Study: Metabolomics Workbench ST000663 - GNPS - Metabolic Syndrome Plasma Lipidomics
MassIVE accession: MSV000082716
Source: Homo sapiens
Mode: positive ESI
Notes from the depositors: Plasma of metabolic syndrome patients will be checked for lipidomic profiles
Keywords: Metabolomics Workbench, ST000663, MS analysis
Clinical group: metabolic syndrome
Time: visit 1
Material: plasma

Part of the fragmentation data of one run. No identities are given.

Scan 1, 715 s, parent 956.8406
[956.8383:100]; [528.4764:30]; [165.0903:11]; [429.3707:6]; [939.7710:2]; [953.7501:1]

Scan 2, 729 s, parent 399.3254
[399.3246:100]; [338.9659:84]; [256.9644:30]; [381.3144:26]; [356.9741:17]; [274.9766:9]; [299.1587:9]; [339.1519:9]; [173.0941:5]; [180.9763:4]; [199.0721:4]; [325.9986:3]; [173.1305:2]; [269.1884:2]; [149.0217:2]; [214.9492:2]; [88.1125:2]

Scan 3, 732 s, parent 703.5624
[703.5616:100]; [615.4716:22]; [685.5482:16]; [335.2178:7]; [184.0726:5]; [632.4772:4]; [247.1296:4]; [614.4607:3]; [563.4448:3]; [686.5620:3]; [317.2084:3]; [585.4598:1]; [319.2227:1]; [599.4415:1]; [603.4734:1]; [701.3320:1]; [587.4794:1]; [446.1199:1]; [586.4750:1]; [371.0997:1]

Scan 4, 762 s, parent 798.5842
[391.2837:100]; [149.0228:21]; [798.5817:14]; [279.1603:11]; [167.0328:7]; [261.1503:4]; [408.3116:4]; [738.4282:4]; [113.1332:2]

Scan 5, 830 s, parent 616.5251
[616.5167:100]; [102.1290:61]; [599.3806:25]; [599.4136:21]; [581.3558:21]; [572.2886:16]; [581.4017:12]; [497.3772:11]; [581.3824:6]; [565.3329:4]; [556.1324:4]

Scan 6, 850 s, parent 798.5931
[391.2842:100]; [149.0233:24]; [798.5861:14]; [279.1574:10]; [167.0339:7]; [261.1506:4]; [408.3087:4]; [113.1328:2]

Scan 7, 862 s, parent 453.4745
[102.1276:100]; [333.1340:37]; [393.1941:28]; [351.1500:23]; [88.1139:20]; [418.3384:17]; [332.8668:15]; [371.1773:12]; [331.1785:11]; [393.1435:8]; [393.1528:8]; [393.1654:8]; [332.9646:7]; [272.9520:7]; [98.9798:6]; [400.3310:4]; [371.1591:4]; [59.0632:3]

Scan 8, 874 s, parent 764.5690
[764.5697:100]; [579.5322:28]; [102.1279:13]

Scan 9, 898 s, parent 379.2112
[214.9534:100]; [149.0226:37]; [258.9686:23]; [232.9615:20]; [256.9609:20]; [275.0092:17]; [318.9970:15]; [257.0025:12]; [337.0090:11]; [258.9419:10]; [300.8855:10]; [276.9844:10]; [276.9473:7]; [101.0595:6]; [172.9503:4]; [80.9476:3]

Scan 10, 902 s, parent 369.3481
[266.9782:100]; [369.3508:61]; [164.9536:25]; [182.9644:10]; [192.9589:9]; [311.1276:6]; [161.1319:6]; [147.1159:4]; [327.0726:4]; [352.2391:4]; [221.0057:3]; [135.1175:3]

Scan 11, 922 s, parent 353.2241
[353.2291:100]; [292.9832:1]; [232.9158:1]; [88.1126:1]

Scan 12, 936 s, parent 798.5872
[391.2836:100]; [149.0234:23]; [798.5963:10]; [279.1591:8]; [167.0333:8]; [261.1479:5]; [408.3112:3]; [113.1330:3]

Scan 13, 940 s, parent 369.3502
[266.9785:100]; [369.3532:39]; [164.9517:24]; [192.9598:15]; [182.9664:10]; [311.1263:10]; [286.9187:7]; [221.0085:6]; [352.1779:5]; [267.0470:5]; [147.1167:4]; [178.9558:4]; [80.9502:3]; [309.0349:3]; [102.1261:3]; [161.1307:3]; [88.1113:3]; [249.0378:3]; [352.2408:3]; [327.1794:3]; [133.0997:3]; [95.0812:3]

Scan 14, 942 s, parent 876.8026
[876.7938:100]; [577.5129:79]; [603.5284:54]; [602.5249:5]; [575.5068:4]; [265.2502:4]; [578.5261:3]; [859.7659:3]; [576.4993:3]; [605.5478:3]; [579.5353:3]; [339.2805:2]; [794.6291:2]

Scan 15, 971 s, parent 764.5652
[764.5699:100]; [579.5349:26]; [102.1281:12]; [88.1128:1]

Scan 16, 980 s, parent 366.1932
[279.0927:100]; [88.1129:44]; [201.0459:13]; [366.1960:12]; [263.0276:3]; [295.2274:2]

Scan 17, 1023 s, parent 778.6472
[743.6177:100]; [778.6568:77]; [761.6278:27]; [491.3390:18]; [473.3282:15]; [221.0491:12]; [237.0424:9]; [461.2943:5]; [725.6138:4]; [479.3022:3]; [507.3347:3]; [489.3175:3]; [731.5866:3]; [253.0367:3]; [371.0977:2]; [193.0162:2]; [429.0926:2]

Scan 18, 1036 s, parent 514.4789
[88.1127:100]; [514.4791:59]; [289.9677:12]; [413.2660:9]

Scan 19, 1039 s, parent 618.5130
[618.5081:100]; [88.1127:38]; [413.2627:34]; [228.2679:22]; [577.3336:7]; [102.1321:4]

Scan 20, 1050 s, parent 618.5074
[618.5088:100]; [88.1128:45]; [228.2710:18]; [413.2661:14]

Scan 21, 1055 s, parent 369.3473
[266.9798:100]; [369.3505:29]; [164.9532:23]; [182.9643:10]; [192.9601:7]; [311.1256:4]; [327.0795:3]; [147.1158:3]; [161.1318:3]; [221.0070:2]; [334.2852:2]; [352.1908:2]

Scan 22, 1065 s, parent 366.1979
[279.0928:100]; [88.1133:38]; [201.0462:13]; [366.1998:12]

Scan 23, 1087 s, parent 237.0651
[98.9752:100]; [158.9958:58]; [177.0065:17]; [195.0333:15]; [116.9680:13]; [159.0298:12]; [219.0530:12]; [177.0445:11]; [56.9674:7]; [116.9857:7]; [117.0231:6]; [219.0231:5]; [159.0446:3]; [71.9529:3]; [200.9698:2]; [54.9877:2]

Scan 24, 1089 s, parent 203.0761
[101.0091:100]; [82.9990:52]; [143.0569:44]; [161.0670:30]; [119.0191:29]; [161.0315:16]; [143.0226:12]; [203.0755:8]; [185.0463:8]; [168.1091:7]; [101.9511:7]; [143.0357:7]; [128.9569:5]; [111.0104:5]; [173.1110:4]; [161.1028:4]; [84.0006:4]; [143.0144:4]; [141.0300:4]

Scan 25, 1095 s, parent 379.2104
[214.9532:100]; [256.9652:25]; [232.9647:19]; [258.9613:15]; [172.9441:14]; [275.0131:13]; [149.0234:10]; [196.9440:10]; [274.9792:8]; [318.9645:7]; [257.0078:6]; [276.9556:5]; [154.9314:5]; [258.9406:5]; [319.0035:4]; [337.0180:4]; [274.9374:4]; [336.9762:4]; [256.9957:4]; [214.9937:4]; [276.9746:3]; [98.9766:3]

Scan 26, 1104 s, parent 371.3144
[268.9740:100]; [59.0619:92]; [268.9899:91]; [354.2179:83]; [311.0198:81]; [166.9517:81]; [266.9848:79]; [354.1969:73]; [248.9070:58]; [179.0078:49]; [129.0539:48]; [223.0258:39]; [184.9597:38]; [326.0145:33]; [222.9996:33]; [353.2138:31]; [352.9000:28]; [352.9424:28]; [266.9689:27]; [276.9879:25]; [267.9146:24]; [267.0537:24]

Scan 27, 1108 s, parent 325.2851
[325.2837:100]; [208.1684:55]; [180.1745:30]; [308.2551:29]; [226.1787:15]; [100.1125:9]; [220.9788:9]; [138.1228:8]; [55.0586:7]; [308.1903:5]; [100.9530:5]; [280.0932:5]; [98.9761:5]; [263.1120:5]; [116.0947:4]; [205.0367:4]; [308.1743:3]; [220.9988:3]; [195.0104:3]; [173.1284:3]; [158.9609:2]; [158.9983:2]

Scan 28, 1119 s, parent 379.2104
[214.9534:100]; [258.9553:25]; [256.9649:24]; [232.9643:18]; [172.9425:14]; [275.0120:14]; [149.0229:8]; [257.0015:7]; [319.0046:7]; [274.9734:7]; [276.9521:5]; [154.9328:4]; [196.9435:4]; [276.9730:4]; [98.9760:3]; [318.9621:3]; [257.9674:2]; [216.9510:2]
